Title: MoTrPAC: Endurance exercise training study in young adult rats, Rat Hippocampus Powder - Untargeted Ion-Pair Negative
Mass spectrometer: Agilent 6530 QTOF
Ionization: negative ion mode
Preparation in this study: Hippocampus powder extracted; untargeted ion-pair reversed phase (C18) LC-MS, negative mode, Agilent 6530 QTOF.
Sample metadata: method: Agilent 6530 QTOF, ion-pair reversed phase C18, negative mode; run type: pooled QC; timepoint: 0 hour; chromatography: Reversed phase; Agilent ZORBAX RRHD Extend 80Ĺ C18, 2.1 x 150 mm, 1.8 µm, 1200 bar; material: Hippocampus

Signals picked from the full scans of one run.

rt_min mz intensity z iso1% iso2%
15.04 1184.701 1.5e3 1 58 -
15.04 475.329 1.4e3 - - -
15.04 130.944 1.2e3 - - -
15.04 1019.158 1.2e3 - - -
15.04 668.626 9.3e2 - - -
15.05 59.015 3.4e3 - - -
15.05 666.301 3.0e3 1 54 -
15.05 470.263 2.5e3 - - -
15.05 337.206 2.5e3 - - -
15.05 836.254 2.3e3 - - -
15.05 679.111 2.3e3 1 30 -
15.05 421.204 2.0e3 - - -
15.05 751.278 1.8e3 - - -
15.05 921.231 1.7e3 - - -
15.05 671.353 1.6e3 - - -
15.05 396.146 1.4e3 - - -
15.05 727.379 1.3e3 1 64 -
15.05 934.179 1.3e3 - - -
15.07 682.285 4.0e3 - - -
15.07 647.319 1.9e3 - - -
15.07 911.766 1.9e3 - - -
15.07 764.088 1.6e3 - - -
15.07 565.276 1.4e3 - - -
15.07 519.367 1.4e3 - - -
15.07 491.320 1.3e3 - - -
15.07 568.312 1.3e3 - - -
15.07 469.031 1.3e3 - - -
15.07 648.331 1.2e3 - - -
15.07 1140.672 1.1e3 - - -
15.07 1038.017 9.3e2 - - -
15.12 452.243 3.8e3 - - -
15.12 389.279 2.6e3 - - -
15.12 656.782 2.5e3 - - -
15.12 629.272 2.4e3 - - -
15.12 494.261 2.2e3 - - -
15.12 589.343 1.7e3 1 42 -
15.12 566.302 1.7e3 - - -
15.12 719.368 1.5e3 - - -
15.12 460.271 1.3e3 - - -
15.12 143.980 1.3e3 - - -
15.12 604.310 1.2e3 - - -
15.12 714.168 1.1e3 - - -
15.12 655.373 1.1e3 - - -
15.12 410.131 1.0e3 - - -
15.12 1004.410 1.0e3 - - -
15.12 788.551 8.8e2 - - -
15.14 1137.541 3.6e3 - - -
15.14 1067.103 3.5e3 - - -
15.14 607.215 3.5e3 - - -
15.14 834.469 2.9e3 1 57 -
15.14 1152.074 2.8e3 1 35 -
15.14 721.272 2.6e3 - - -
15.14 573.379 2.5e3 - - -
15.14 388.223 2.2e3 - - -
15.14 629.196 1.9e3 - - -
15.14 631.285 1.9e3 - - -
15.14 421.171 1.6e3 - - -
15.14 1081.636 1.6e3 - - -
15.14 1017.538 1.5e3 1 59 -
15.14 809.218 1.4e3 - - -
15.14 480.273 1.4e3 - - -
15.14 848.998 1.4e3 - - -
15.14 527.255 1.4e3 - - -
15.14 820.454 1.3e3 1 45 -
15.14 595.337 1.3e3 - - -
15.14 684.300 1.2e3 - - -
15.14 401.868 1.2e3 - - -
15.14 806.438 1.0e3 - - -
15.14 708.354 1.0e3 - - -
15.14 1049.597 9.3e2 1 80 -
15.15 591.247 3.6e3 - - -
15.15 679.194 3.6e3 1 40 -
15.15 381.203 3.3e3 - - -
15.15 1004.543 2.8e3 1 60 -
15.15 849.135 2.0e3 - - -
15.15 724.246 2.0e3 - - -
15.15 1166.607 1.7e3 - - -
15.15 729.340 1.6e3 1 66 -
15.15 731.566 1.5e3 - - -
15.15 594.087 1.5e3 - - -
15.15 1089.513 1.5e3 - - -
15.15 919.438 1.3e3 1 75 -
15.15 475.291 1.1e3 - - -
15.15 425.147 1.1e3 - - -
15.15 806.243 1.0e3 - - -
15.15 787.550 9.8e2 - - -
15.17 764.165 3.5e3 - - -
15.17 59.010 3.3e3 - - -
15.17 679.058 2.0e3 - - -
15.17 1019.076 1.4e3 - - -
15.17 741.336 1.3e3 - - -
15.17 497.275 1.3e3 - - -
15.17 764.029 1.3e3 - - -
15.17 823.553 9.2e2 - - -
15.19 584.298 2.7e3 - - -
15.20 713.349 1.3e3 - - -
15.20 629.317 1.0e3 - - -
15.22 648.249 2.2e3 - - -
15.22 469.285 1.8e3 - - -
15.22 911.765 1.8e3 - - -
15.22 570.328 1.7e3 - - -
15.22 432.216 1.7e3 - - -
15.22 925.375 1.7e3 - - -
15.22 818.205 1.2e3 - - -
15.22 461.363 1.0e3 - - -
15.22 578.348 1.0e3 - - -
15.24 1008.223 3.8e3 - - -
15.24 1104.681 3.8e3 - - -
15.24 481.331 3.3e3 - - -
15.24 673.369 3.2e3 - - -
15.24 1093.202 3.2e3 - - -
15.24 716.257 2.4e3 - - -
15.24 389.308 2.3e3 - - -
15.24 496.313 2.3e3 - - -
15.24 670.392 2.2e3 1 43 -
15.24 1178.178 2.1e3 - - -
15.24 747.345 1.7e3 - - -
15.24 999.639 1.6e3 - - -
15.24 461.319 1.5e3 - - -
15.24 631.337 1.3e3 1 60 -
15.24 971.189 1.3e3 - - -
15.24 549.319 1.3e3 - - -
15.24 723.381 1.2e3 - - -
15.24 472.004 1.1e3 - - -
15.24 301.217 1.1e3 - - -
15.24 729.394 1.1e3 - - -
15.24 459.351 9.7e2 - - -
15.24 697.428 8.7e2 - - -
15.24 734.420 8.7e2 - - -
15.25 684.410 3.2e3 1 37 -
15.25 622.233 2.4e3 - - -
15.25 1189.659 1.8e3 - - -
15.25 798.562 1.7e3 - - -
15.25 566.503 1.2e3 - - -
15.25 1026.318 1.1e3 - - -
15.25 652.382 1.1e3 - - -
15.25 792.189 9.8e2 - - -
15.27 534.282 3.1e3 - - -
15.27 613.288 2.0e3 - - -
15.27 707.210 1.3e3 - - -
15.27 698.275 1.2e3 - - -
15.27 1126.612 1.1e3 1 74 -
15.27 854.552 1.1e3 - - -
15.27 796.551 9.2e2 - - -
15.27 141.017 9.2e2 - - -
15.27 495.299 8.9e2 - - -
15.29 1075.693 3.8e3 - - -
15.29 950.388 2.8e3 - - -
15.29 362.195 2.6e3 - - -
15.29 1019.651 2.2e3 1 63 -
15.29 1117.566 1.4e3 - - -
15.29 359.221 1.3e3 - - -
15.29 1160.675 1.2e3 - - -
15.29 391.209 1.1e3 - - -
15.29 1077.699 1.0e3 - - -
15.30 724.303 4.0e3 1 38 -
15.30 1032.591 2.9e3 1 46 -
15.30 1131.680 2.3e3 1 73 38
15.30 1023.643 2.3e3 1 73 27
15.30 803.330 2.2e3 - - -
15.30 605.479 2.0e3 - - -
15.30 528.474 1.9e3 1 40 -
15.30 804.536 1.4e3 - - -
15.30 1034.611 1.4e3 - - -
15.30 800.357 1.3e3 - - -
15.30 806.501 1.2e3 - - -
15.30 1041.633 1.2e3 1 97 -
15.30 891.283 1.2e3 - - -
15.30 444.196 1.1e3 - - -
15.30 857.529 1.1e3 - - -
15.30 1108.621 9.1e2 1 54 -
15.32 809.281 2.6e3 - - -
15.32 312.179 2.2e3 - - -
15.32 309.205 2.2e3 - - -
15.32 807.508 1.4e3 - - -
15.32 943.586 1.4e3 - - -
15.32 541.340 1.3e3 - - -
15.32 820.516 1.3e3 - - -
15.32 664.379 1.3e3 - - -
15.32 894.256 1.2e3 - - -
15.32 351.222 1.2e3 - - -
15.32 979.697 1.2e3 - - -
15.32 394.181 1.2e3 - - -
15.32 472.231 9.1e2 - - -
15.32 1031.636 8.9e2 - - -
15.33 806.304 2.3e3 - - -
15.33 990.586 2.0e3 - - -
15.33 987.610 1.7e3 1 57 -
15.33 569.342 1.6e3 - - -
15.33 485.282 1.4e3 - - -
15.33 982.670 1.3e3 1 55 -
15.33 944.585 1.3e3 - - -
15.33 390.312 1.1e3 - - -
15.33 63.993 8.7e2 - - -
15.35 1030.353 4.0e3 1 45 26
15.35 1045.666 3.9e3 1 43 -
15.35 1152.163 3.7e3 1 33 -
15.35 572.318 3.1e3 1 44 -
15.35 143.991 3.0e3 - - -
15.35 484.365 2.5e3 - - -
